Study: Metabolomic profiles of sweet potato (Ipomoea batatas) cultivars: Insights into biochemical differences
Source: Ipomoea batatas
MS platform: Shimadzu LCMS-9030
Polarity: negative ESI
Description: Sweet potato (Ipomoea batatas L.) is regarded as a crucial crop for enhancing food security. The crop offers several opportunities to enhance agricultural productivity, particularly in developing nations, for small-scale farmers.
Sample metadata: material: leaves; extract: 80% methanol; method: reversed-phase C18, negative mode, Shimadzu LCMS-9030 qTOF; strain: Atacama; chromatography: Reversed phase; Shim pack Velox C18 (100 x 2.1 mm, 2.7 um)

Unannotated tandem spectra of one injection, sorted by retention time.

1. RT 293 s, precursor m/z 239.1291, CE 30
strong (>30%): 139.040

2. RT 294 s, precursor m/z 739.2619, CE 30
strong (>30%): 577.231 353.087

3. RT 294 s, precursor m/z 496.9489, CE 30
strong (>30%): 416.988 314.047
medium (5-30%): 236.108

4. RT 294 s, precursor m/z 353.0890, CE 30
strong (>30%): 191.058

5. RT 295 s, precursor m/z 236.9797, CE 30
strong (>30%): 179.108

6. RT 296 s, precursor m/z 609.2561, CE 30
strong (>30%): 173.046 609.259

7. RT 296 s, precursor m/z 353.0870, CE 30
strong (>30%): 191.055

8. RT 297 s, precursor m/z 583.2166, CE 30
strong (>30%): 375.069

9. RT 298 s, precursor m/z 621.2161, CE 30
strong (>30%): 127.001

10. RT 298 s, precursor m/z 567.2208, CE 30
strong (>30%): 101.024

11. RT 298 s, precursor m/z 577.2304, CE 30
strong (>30%): 173.045 191.057

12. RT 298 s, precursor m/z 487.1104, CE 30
strong (>30%): 204.009 225.256

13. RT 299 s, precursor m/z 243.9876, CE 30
strong (>30%): 242.020 227.035 241.014

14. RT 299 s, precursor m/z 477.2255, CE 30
strong (>30%): 197.117 291.201 309.205
medium (5-30%): 457.033

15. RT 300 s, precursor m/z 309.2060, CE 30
strong (>30%): 211.138 121.100

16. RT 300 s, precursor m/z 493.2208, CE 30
strong (>30%): 293.177
medium (5-30%): 325.202 249.186

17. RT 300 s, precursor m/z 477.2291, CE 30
strong (>30%): 197.119
medium (5-30%): 445.082

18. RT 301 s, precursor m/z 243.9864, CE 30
strong (>30%): 242.022

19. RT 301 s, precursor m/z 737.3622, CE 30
strong (>30%): 293.213 415.146 397.139

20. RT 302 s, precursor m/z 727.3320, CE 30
strong (>30%): 193.051

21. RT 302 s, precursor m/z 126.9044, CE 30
strong (>30%): 126.905

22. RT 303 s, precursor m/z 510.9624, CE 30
strong (>30%): 431.009
medium (5-30%): 313.034

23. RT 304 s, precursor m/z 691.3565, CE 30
strong (>30%): 293.213

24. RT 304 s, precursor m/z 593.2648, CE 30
strong (>30%): 593.265
medium (5-30%): 225.007

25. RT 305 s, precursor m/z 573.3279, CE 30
strong (>30%): 375.071

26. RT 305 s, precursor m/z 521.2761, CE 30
strong (>30%): 429.229 161.022 521.279
medium (5-30%): 135.047 344.731

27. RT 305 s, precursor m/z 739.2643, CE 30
strong (>30%): 352.083 136.051 385.166

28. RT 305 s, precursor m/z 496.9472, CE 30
strong (>30%): 416.989 314.042

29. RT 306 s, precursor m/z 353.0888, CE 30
strong (>30%): 191.055

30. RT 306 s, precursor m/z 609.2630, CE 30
strong (>30%): 152.993

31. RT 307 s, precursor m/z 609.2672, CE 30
strong (>30%): 293.215

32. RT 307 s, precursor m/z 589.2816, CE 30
strong (>30%): 521.275 429.231

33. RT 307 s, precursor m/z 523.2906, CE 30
strong (>30%): 431.242 161.025 523.287 449.251

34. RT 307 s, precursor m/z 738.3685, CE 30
strong (>30%): 293.213 294.215 397.139
medium (5-30%): 416.150 159.968

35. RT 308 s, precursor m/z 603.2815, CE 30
strong (>30%): 161.024 603.282

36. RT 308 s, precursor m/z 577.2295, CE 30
strong (>30%): 136.053 135.044

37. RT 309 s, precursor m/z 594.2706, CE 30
strong (>30%): 594.266
medium (5-30%): 161.381

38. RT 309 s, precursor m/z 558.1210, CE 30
strong (>30%): 145.929 229.952 188.081

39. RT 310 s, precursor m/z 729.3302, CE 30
strong (>30%): 293.212

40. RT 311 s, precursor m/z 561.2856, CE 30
strong (>30%): 293.176 325.205 493.224 179.038

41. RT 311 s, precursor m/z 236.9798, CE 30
strong (>30%): 161.039

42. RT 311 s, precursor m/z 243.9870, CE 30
strong (>30%): 242.019

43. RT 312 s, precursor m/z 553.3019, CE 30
strong (>30%): 521.278 447.243 429.228 161.024

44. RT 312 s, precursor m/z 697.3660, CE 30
strong (>30%): 697.366
medium (5-30%): 551.310

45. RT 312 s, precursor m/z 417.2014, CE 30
strong (>30%): 136.746

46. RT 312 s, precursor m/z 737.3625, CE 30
strong (>30%): 293.212 397.136 415.146
medium (5-30%): 235.083

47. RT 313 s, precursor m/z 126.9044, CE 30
strong (>30%): 126.904

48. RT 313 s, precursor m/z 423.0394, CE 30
strong (>30%): 328.056 313.036 343.078

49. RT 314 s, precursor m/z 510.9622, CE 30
strong (>30%): 431.004
medium (5-30%): 313.038

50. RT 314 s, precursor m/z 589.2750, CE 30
strong (>30%): 521.277
medium (5-30%): 447.241 429.231 161.023

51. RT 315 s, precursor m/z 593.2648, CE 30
strong (>30%): 593.264 209.045
medium (5-30%): 121.029 225.005

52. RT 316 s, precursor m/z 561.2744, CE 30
strong (>30%): 161.024 279.197 561.270

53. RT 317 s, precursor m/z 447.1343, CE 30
strong (>30%): 447.134
medium (5-30%): 149.000

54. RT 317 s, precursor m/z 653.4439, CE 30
strong (>30%): 653.443 443.603

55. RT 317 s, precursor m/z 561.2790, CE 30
strong (>30%): 161.025 523.294 561.277 135.045
medium (5-30%): 179.035

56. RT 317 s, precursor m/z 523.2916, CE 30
strong (>30%): 431.246 161.024 449.254 523.295
medium (5-30%): 287.222 179.035 135.047

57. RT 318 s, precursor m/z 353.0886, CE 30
strong (>30%): 191.057

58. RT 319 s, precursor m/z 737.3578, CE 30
strong (>30%): 293.211

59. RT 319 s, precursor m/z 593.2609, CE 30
strong (>30%): 593.264

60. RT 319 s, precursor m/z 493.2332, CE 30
strong (>30%): 293.177 331.193
